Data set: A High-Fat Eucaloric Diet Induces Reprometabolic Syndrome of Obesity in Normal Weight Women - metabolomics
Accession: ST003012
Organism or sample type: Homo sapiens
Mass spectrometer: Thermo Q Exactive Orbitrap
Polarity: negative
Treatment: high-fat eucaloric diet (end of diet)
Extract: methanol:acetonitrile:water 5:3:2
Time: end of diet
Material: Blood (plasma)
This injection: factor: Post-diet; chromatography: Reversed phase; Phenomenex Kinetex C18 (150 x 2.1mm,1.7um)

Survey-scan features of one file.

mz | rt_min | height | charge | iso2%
578.347 | 3.81 | 2.2e5 | - | -
476.279 | 3.81 | 1.8e5 | 1 | -
142.974 | 3.81 | 1.8e5 | - | -
761.583 | 3.81 | 1.6e5 | 1 | -
348.998 | 3.81 | 1.0e5 | - | -
786.531 | 3.81 | 8.9e4 | - | -
137.023 | 3.81 | 8.2e4 | - | -
552.332 | 3.81 | 6.8e4 | - | -
223.020 | 3.81 | 6.1e4 | - | -
650.367 | 3.81 | 5.9e4 | - | -
666.400 | 3.81 | 5.5e4 | - | -
652.384 | 3.81 | 5.2e4 | - | -
733.552 | 3.81 | 5.0e4 | - | -
664.383 | 3.81 | 4.0e4 | - | -
160.024 | 3.81 | 3.9e4 | - | -
138.019 | 3.81 | 3.8e4 | - | -
821.611 | 3.81 | 3.5e4 | - | -
115.039 | 3.82 | 1.9e5 | - | -
156.944 | 3.82 | 1.6e5 | - | -
241.092 | 3.82 | 1.2e5 | - | -
187.119 | 3.82 | 9.6e4 | - | -
145.032 | 3.82 | 6.7e4 | - | -
114.948 | 3.82 | 5.4e4 | - | -
116.940 | 3.82 | 4.0e4 | - | -
162.019 | 3.82 | 3.6e4 | - | -
788.546 | 3.82 | 3.6e4 | - | -
165.018 | 3.83 | 1.3e5 | - | -
198.931 | 3.83 | 1.0e5 | - | -
143.070 | 3.83 | 1.0e5 | - | -
176.092 | 3.83 | 6.9e4 | - | -
159.113 | 3.83 | 5.4e4 | - | -
159.942 | 3.83 | 5.3e4 | - | -
195.905 | 3.83 | 4.4e5 | - | -
117.018 | 3.83 | 1.7e5 | - | -
171.138 | 3.83 | 5.4e4 | - | -
102.055 | 3.83 | 4.1e4 | - | -
273.883 | 3.83 | 3.9e4 | - | -
787.534 | 3.83 | 3.7e4 | - | -
131.081 | 3.84 | 3.6e5 | - | -
127.050 | 3.84 | 2.0e5 | - | -
344.006 | 3.84 | 1.8e5 | - | -
603.351 | 3.84 | 1.2e5 | - | -
122.032 | 3.84 | 1.1e5 | - | -
213.085 | 3.84 | 8.7e4 | - | -
146.024 | 3.84 | 6.6e4 | - | -
638.278 | 3.84 | 6.3e4 | - | -
114.055 | 3.84 | 5.2e4 | - | -
255.108 | 3.84 | 4.5e4 | - | -
227.101 | 3.84 | 4.3e4 | - | -
834.529 | 3.84 | 3.5e4 | - | -
93.000 | 3.84 | 2.9e4 | - | -
303.962 | 3.84 | 2.8e4 | - | -
208.934 | 3.84 | 2.8e4 | - | -
88.039 | 3.84 | 1.1e5 | - | -
640.293 | 3.84 | 6.2e4 | - | -
325.185 | 3.84 | 5.1e4 | - | -
217.046 | 3.84 | 5.1e4 | - | -
138.970 | 3.84 | 4.1e4 | - | -
302.964 | 3.84 | 3.7e4 | - | -
159.102 | 3.84 | 3.2e4 | - | -
187.097 | 3.85 | 1.9e5 | - | -
227.202 | 3.85 | 8.7e4 | - | -
213.090 | 3.85 | 5.3e4 | - | -
106.043 | 3.85 | 5.3e4 | - | -
171.019 | 3.85 | 4.6e4 | - | -
230.105 | 3.85 | 4.1e4 | - | -
339.928 | 3.85 | 4.0e4 | - | -
117.924 | 3.85 | 3.9e4 | - | -
183.934 | 3.85 | 3.8e4 | - | -
144.066 | 3.85 | 3.7e4 | - | -
199.170 | 3.85 | 3.6e4 | - | -
197.083 | 3.85 | 3.5e4 | - | -
190.062 | 3.85 | 3.5e4 | - | -
232.975 | 3.85 | 3.4e4 | - | -
151.070 | 3.85 | 3.3e4 | - | -
239.078 | 3.85 | 4.3e5 | - | -
500.279 | 3.85 | 4.0e5 | 1 | -
116.924 | 3.85 | 3.1e5 | - | -
299.099 | 3.85 | 2.1e5 | - | -
171.102 | 3.85 | 1.3e5 | - | -
145.061 | 3.85 | 1.2e5 | - | -
365.219 | 3.85 | 7.5e4 | - | -
171.498 | 3.85 | 7.3e4 | - | -
241.145 | 3.85 | 6.8e4 | - | -
253.217 | 3.85 | 6.4e4 | - | -
203.030 | 3.85 | 6.0e4 | - | -
305.198 | 3.85 | 5.0e4 | - | -
201.113 | 3.85 | 4.6e4 | - | -
376.297 | 3.85 | 4.2e4 | - | -
171.048 | 3.85 | 4.1e4 | - | -
117.923 | 3.85 | 4.0e4 | - | -
281.249 | 3.86 | 4.5e5 | 1 | -
271.941 | 3.86 | 2.6e5 | - | -
541.335 | 3.86 | 1.8e5 | 1 | -
256.236 | 3.86 | 1.5e5 | - | -
279.233 | 3.86 | 1.3e5 | - | -
233.867 | 3.86 | 1.0e5 | - | -
297.244 | 3.86 | 9.7e4 | - | -
612.262 | 3.86 | 8.0e4 | - | -
201.957 | 3.86 | 6.9e4 | - | -
325.913 | 3.86 | 6.7e4 | - | -
188.094 | 3.86 | 4.8e4 | - | -
243.100 | 3.86 | 4.2e4 | - | -
241.217 | 3.86 | 4.1e4 | - | -
269.213 | 3.86 | 4.1e4 | - | -
200.057 | 3.86 | 3.9e4 | - | -
205.966 | 3.86 | 3.7e4 | - | -
119.932 | 3.86 | 3.7e4 | - | -
132.019 | 3.86 | 3.6e4 | - | -
240.077 | 3.86 | 3.4e4 | - | -
81.044 | 3.87 | 1.3e5 | - | -
232.869 | 3.87 | 1.2e5 | - | -
201.135 | 3.87 | 1.1e5 | - | -
299.045 | 3.87 | 3.7e4 | - | -
103.002 | 3.87 | 1.6e5 | - | -
219.851 | 3.87 | 1.1e5 | - | -
157.086 | 3.87 | 7.8e4 | - | -
116.962 | 3.87 | 6.6e4 | - | -
188.057 | 3.87 | 5.0e4 | - | -
196.062 | 3.87 | 4.6e4 | - | -
219.088 | 3.87 | 4.6e4 | - | -
295.228 | 3.87 | 4.5e4 | - | -
153.066 | 3.87 | 4.3e4 | - | -
165.041 | 3.87 | 3.2e4 | - | -
164.065 | 3.87 | 3.0e4 | - | -
116.071 | 3.88 | 7.5e4 | - | -
234.865 | 3.88 | 4.9e4 | - | -
116.894 | 3.88 | 4.8e4 | - | -
126.055 | 3.88 | 4.1e4 | - | -
241.075 | 3.88 | 2.8e4 | - | -
130.964 | 3.88 | 6.3e4 | - | -
106.043 | 3.88 | 5.4e4 | - | -
104.034 | 3.88 | 5.4e4 | - | -
112.936 | 3.88 | 4.5e4 | - | -
100.925 | 3.88 | 4.5e4 | - | -
613.264 | 3.88 | 3.6e4 | - | -
242.176 | 3.88 | 3.5e4 | - | -
127.039 | 3.88 | 3.3e4 | - | -
239.105 | 3.88 | 3.1e4 | - | -
116.915 | 3.88 | 3.0e4 | - | -
130.086 | 3.89 | 1.0e5 | - | -
116.934 | 3.89 | 8.0e4 | - | -
242.080 | 3.89 | 7.1e4 | - | -
168.043 | 3.89 | 5.5e4 | - | -
174.863 | 3.89 | 5.4e4 | - | -
162.967 | 3.89 | 3.6e4 | - | -
228.064 | 3.89 | 6.3e4 | - | -
258.940 | 3.90 | 4.3e4 | - | -
147.030 | 3.90 | 3.7e4 | - | -
129.045 | 3.90 | 3.6e4 | - | -
124.039 | 3.90 | 3.2e4 | - | -
269.013 | 3.91 | 3.5e4 | - | -
137.966 | 3.91 | 2.8e4 | - | -
72.992 | 3.91 | 2.2e5 | - | -
198.897 | 3.91 | 2.1e5 | - | -
222.956 | 3.91 | 1.7e5 | - | -
163.952 | 3.91 | 1.5e5 | - | -
100.003 | 3.91 | 1.4e5 | - | -
238.969 | 3.91 | 7.4e4 | - | -
162.930 | 3.91 | 4.3e4 | - | -
161.010 | 3.91 | 3.8e4 | - | -
233.924 | 3.91 | 3.7e4 | - | -
304.980 | 3.91 | 3.6e4 | - | -
174.954 | 3.92 | 4.4e5 | - | -
220.960 | 3.92 | 4.2e5 | - | -
221.958 | 3.92 | 3.7e5 | - | -
257.925 | 3.92 | 3.5e5 | - | -
177.967 | 3.92 | 3.3e5 | - | -
116.923 | 3.92 | 2.6e5 | - | -
118.923 | 3.92 | 2.4e5 | - | -
176.949 | 3.92 | 1.9e5 | - | -
206.944 | 3.92 | 1.7e5 | - | -
234.920 | 3.92 | 1.7e5 | - | -
197.901 | 3.92 | 1.6e5 | - | -
176.970 | 3.92 | 1.1e5 | - | -
188.010 | 3.92 | 9.8e4 | - | -
276.874 | 3.92 | 9.1e4 | - | -
274.879 | 3.92 | 8.7e4 | - | -
289.897 | 3.92 | 7.7e4 | - | -
292.946 | 3.92 | 7.5e4 | - | -
98.971 | 3.92 | 6.6e4 | - | -
142.943 | 3.92 | 6.2e4 | - | -
254.997 | 3.92 | 6.1e4 | - | -
149.936 | 3.92 | 6.1e4 | - | -
292.891 | 3.92 | 5.6e4 | - | -
240.945 | 3.92 | 5.0e4 | - | -
146.994 | 3.92 | 5.0e4 | - | -
210.900 | 3.92 | 4.6e4 | - | -
178.965 | 3.92 | 4.2e4 | - | -
288.948 | 3.92 | 4.1e4 | - | -
300.912 | 3.92 | 3.9e4 | - | -
242.941 | 3.92 | 3.9e4 | - | -
260.902 | 3.92 | 3.9e4 | - | -
164.071 | 3.92 | 3.2e4 | - | -
175.861 | 3.92 | 3.0e4 | - | -
210.931 | 3.92 | 3.0e4 | - | -
114.055 | 3.92 | 2.7e4 | - | -
312.899 | 3.92 | 4.3e4 | - | -
213.899 | 3.92 | 3.1e4 | - | -
273.884 | 3.93 | 4.0e4 | - | -
129.018 | 3.93 | 3.5e4 | - | -
215.093 | 3.93 | 2.8e4 | - | -
272.884 | 3.93 | 1.8e5 | - | -
173.994 | 3.93 | 9.3e4 | - | -
290.964 | 3.93 | 4.5e4 | - | -
240.982 | 3.93 | 3.9e4 | - | -
311.897 | 3.93 | 3.1e4 | - | -
174.933 | 3.94 | 1.1e5 | - | -
311.014 | 3.95 | 2.7e4 | - | -
176.894 | 3.95 | 3.4e4 | - | -
193.926 | 3.96 | 4.3e4 | - | -
159.978 | 3.96 | 3.9e4 | - | -
160.938 | 3.96 | 2.5e5 | - | -
232.925 | 3.96 | 2.1e5 | - | -
275.881 | 3.96 | 1.2e5 | - | -
162.934 | 3.96 | 1.1e5 | - | -
132.029 | 3.96 | 9.0e4 | - | -
244.925 | 3.96 | 8.4e4 | - | -
310.903 | 3.96 | 7.5e4 | - | -
208.940 | 3.96 | 6.4e4 | - | -
122.974 | 3.96 | 5.6e4 | - | -
242.930 | 3.96 | 4.2e4 | - | -
192.928 | 3.96 | 4.0e4 | - | -
191.947 | 3.96 | 3.3e4 | - | -
134.054 | 3.96 | 2.3e4 | - | -
189.007 | 3.97 | 1.3e5 | - | -
103.039 | 3.97 | 7.2e4 | - | -
207.942 | 3.98 | 1.4e5 | - | -
238.913 | 3.98 | 4.5e4 | - | -
230.909 | 3.98 | 4.4e4 | - | -
197.083 | 3.98 | 3.8e4 | - | -
130.956 | 3.98 | 3.3e4 | - | -
115.014 | 3.98 | 3.1e4 | - | -
129.003 | 3.98 | 2.7e4 | - | -
141.985 | 3.98 | 6.2e4 | - | -
108.044 | 3.98 | 5.0e4 | - | -
188.949 | 3.98 | 3.3e4 | - | -
160.070 | 3.98 | 3.1e4 | - | -
113.060 | 3.98 | 2.9e4 | - | -
108.038 | 3.98 | 2.4e4 | - | -
138.889 | 3.98 | 2.4e4 | - | -
161.913 | 3.99 | 1.9e5 | - | -
212.901 | 3.99 | 3.7e4 | - | -
211.073 | 3.99 | 3.6e4 | - | -
147.920 | 3.99 | 3.6e4 | - | -
199.883 | 3.99 | 2.7e4 | - | -
255.949 | 3.99 | 2.7e4 | - | -
114.987 | 3.99 | 2.6e4 | - | -
153.030 | 3.99 | 2.2e4 | - | -
102.932 | 3.99 | 2.2e4 | - | -
158.978 | 3.99 | 2.7e5 | - | -
243.909 | 3.99 | 2.6e5 | - | -
135.894 | 3.99 | 2.4e5 | - | -
196.885 | 3.99 | 2.3e5 | - | -
316.890 | 3.99 | 6.4e4 | - | -
116.948 | 3.99 | 6.1e4 | - | -
199.919 | 3.99 | 5.5e4 | - | -
203.067 | 3.99 | 4.1e4 | - | -
256.946 | 3.99 | 3.7e4 | - | -
203.990 | 3.99 | 3.1e4 | - | -
197.885 | 3.99 | 2.7e4 | - | -
178.950 | 4.00 | 4.0e4 | - | -
155.035 | 4.01 | 5.2e4 | - | -
129.045 | 4.01 | 3.6e4 | - | -
116.924 | 4.01 | 1.7e5 | - | -
182.961 | 4.01 | 3.6e4 | - | -
142.982 | 4.02 | 3.9e4 | - | -
201.078 | 4.03 | 7.6e4 | - | -
98.043 | 4.03 | 5.9e4 | - | -
124.059 | 4.03 | 4.8e4 | - | -
176.057 | 4.03 | 3.8e4 | - | -
163.062 | 4.04 | 4.0e5 | - | -
131.035 | 4.04 | 3.3e5 | - | -
105.044 | 4.04 | 3.2e5 | - | -
175.062 | 4.04 | 2.5e5 | - | -
162.066 | 4.04 | 2.5e5 | - | -
189.078 | 4.04 | 1.9e5 | - | -
133.040 | 4.04 | 1.9e5 | - | -
177.077 | 4.04 | 1.8e5 | - | -
160.051 | 4.04 | 1.4e5 | - | -
192.911 | 4.04 | 1.4e5 | - | -
187.062 | 4.04 | 1.2e5 | - | -
211.919 | 4.04 | 9.1e4 | - | -
193.073 | 4.04 | 9.0e4 | - | -
94.040 | 4.04 | 8.3e4 | - | -
137.891 | 4.04 | 8.3e4 | - | -
169.051 | 4.04 | 8.2e4 | - | -
192.077 | 4.04 | 8.0e4 | - | -
112.050 | 4.04 | 7.0e4 | - | -
203.093 | 4.04 | 6.5e4 | - | -
146.922 | 4.04 | 6.2e4 | - | -
125.071 | 4.04 | 6.0e4 | - | -
200.057 | 4.04 | 6.0e4 | - | -
188.057 | 4.04 | 5.9e4 | - | -
214.073 | 4.04 | 5.7e4 | - | -
147.030 | 4.04 | 5.7e4 | - | -
199.062 | 4.04 | 5.4e4 | - | -
228.089 | 4.04 | 5.3e4 | - | -
176.082 | 4.04 | 4.8e4 | - | -
158.035 | 4.04 | 4.5e4 | - | -
132.019 | 4.04 | 4.5e4 | - | -
139.061 | 4.04 | 4.1e4 | - | -
230.105 | 4.04 | 4.1e4 | - | -
164.934 | 4.04 | 3.9e4 | - | -
119.043 | 4.04 | 3.8e4 | - | -
112.003 | 4.04 | 3.3e4 | - | -
149.071 | 4.04 | 3.2e4 | - | -
243.100 | 4.04 | 3.2e4 | - | -
218.068 | 4.04 | 3.0e4 | - | -
215.093 | 4.04 | 3.0e4 | - | -
170.046 | 4.04 | 2.9e4 | - | -
167.045 | 4.04 | 2.9e4 | - | -
214.859 | 4.04 | 1.8e5 | - | -
132.899 | 4.04 | 1.2e5 | - | -
218.853 | 4.04 | 1.0e5 | - | -
98.955 | 4.04 | 9.0e4 | - | -
117.066 | 4.04 | 6.6e4 | - | -
146.054 | 4.04 | 6.0e4 | - | -
242.911 | 4.04 | 3.9e4 | - | -
115.006 | 4.04 | 3.7e4 | - | -
276.880 | 4.05 | 4.2e4 | - | -
171.077 | 4.05 | 4.0e4 | - | -
196.910 | 4.05 | 3.8e4 | - | -
157.005 | 4.05 | 3.8e4 | - | -
297.829 | 4.05 | 2.9e4 | - | -
296.829 | 4.05 | 1.1e5 | - | -
258.923 | 4.05 | 5.1e4 | - | -
117.931 | 4.05 | 3.7e4 | - | -
206.961 | 4.05 | 3.6e4 | - | -
213.935 | 4.05 | 3.6e4 | - | -
204.928 | 4.05 | 3.1e4 | - | -
96.044 | 4.06 | 4.4e4 | - | -
272.939 | 4.06 | 3.6e4 | - | -
195.067 | 4.06 | 2.6e4 | - | -
200.858 | 4.06 | 1.5e5 | - | -
96.975 | 4.06 | 5.6e4 | - | -
93.027 | 4.06 | 5.5e4 | - | -
99.007 | 4.06 | 3.1e4 | - | -
224.094 | 4.06 | 2.4e4 | - | -
78.958 | 4.07 | 1.5e5 | - | -
196.894 | 4.07 | 1.0e5 | - | -
256.927 | 4.07 | 8.2e4 | - | -
342.799 | 4.07 | 7.2e4 | - | -
317.779 | 4.07 | 4.8e4 | - | -
83.032 | 4.07 | 4.5e4 | - | -
153.913 | 4.07 | 3.5e4 | - | -
338.795 | 4.08 | 1.3e5 | - | -
292.837 | 4.08 | 1.2e5 | - | -
199.850 | 4.08 | 4.5e4 | - | -
229.930 | 4.08 | 3.1e4 | - | -
154.974 | 4.08 | 3.1e4 | - | -
133.922 | 4.08 | 2.9e4 | - | -
176.894 | 4.08 | 2.9e4 | - | -
179.093 | 4.08 | 2.7e4 | - | -
197.885 | 4.08 | 2.4e4 | - | -
138.909 | 4.08 | 2.3e4 | - | -
339.797 | 4.08 | 9.3e4 | - | -
270.943 | 4.08 | 8.7e4 | - | -
143.915 | 4.08 | 3.0e4 | - | -
372.809 | 4.08 | 2.9e4 | - | -
174.946 | 4.09 | 4.0e5 | - | -
217.854 | 4.09 | 3.6e5 | - | -
340.796 | 4.09 | 1.8e5 | - | -
337.797 | 4.09 | 1.2e5 | - | -
316.779 | 4.09 | 1.2e5 | - | -
336.796 | 4.09 | 8.9e4 | - | -
274.884 | 4.09 | 7.3e4 | - | -
290.895 | 4.09 | 5.4e4 | - | -
84.021 | 4.09 | 4.5e4 | - | -
293.892 | 4.09 | 3.8e4 | - | -
307.908 | 4.09 | 3.7e4 | - | -
201.859 | 4.09 | 3.5e4 | - | -
202.903 | 4.09 | 3.3e4 | - | -
196.977 | 4.09 | 3.2e4 | - | -
212.917 | 4.09 | 3.0e4 | - | -
147.920 | 4.09 | 2.4e4 | - | -
106.043 | 4.09 | 3.6e4 | - | -
170.978 | 4.09 | 2.9e4 | - | -
172.051 | 4.11 | 5.0e4 | - | -
147.055 | 4.11 | 5.0e4 | - | -
201.904 | 4.11 | 3.2e4 | - | -
137.046 | 4.12 | 9.0e4 | - | -
137.054 | 4.12 | 4.8e4 | - | -
149.054 | 4.12 | 4.7e4 | - | -
190.062 | 4.12 | 4.5e4 | - | -
123.038 | 4.12 | 3.7e4 | - | -
117.931 | 4.12 | 3.3e4 | - | -
178.073 | 4.12 | 3.0e4 | - | -
170.056 | 4.12 | 2.9e4 | - | -
92.013 | 4.12 | 2.9e4 | - | -
130.956 | 4.12 | 2.7e4 | - | -
121.039 | 4.12 | 3.5e5 | - | -
98.035 | 4.12 | 1.5e5 | - | -
285.990 | 4.12 | 1.4e5 | - | -
111.055 | 4.12 | 1.3e5 | - | -
210.921 | 4.12 | 8.9e4 | - | -
288.899 | 4.12 | 7.8e4 | - | -
151.061 | 4.12 | 7.7e4 | - | -
168.077 | 4.12 | 6.5e4 | - | -
117.020 | 4.12 | 5.2e4 | - | -
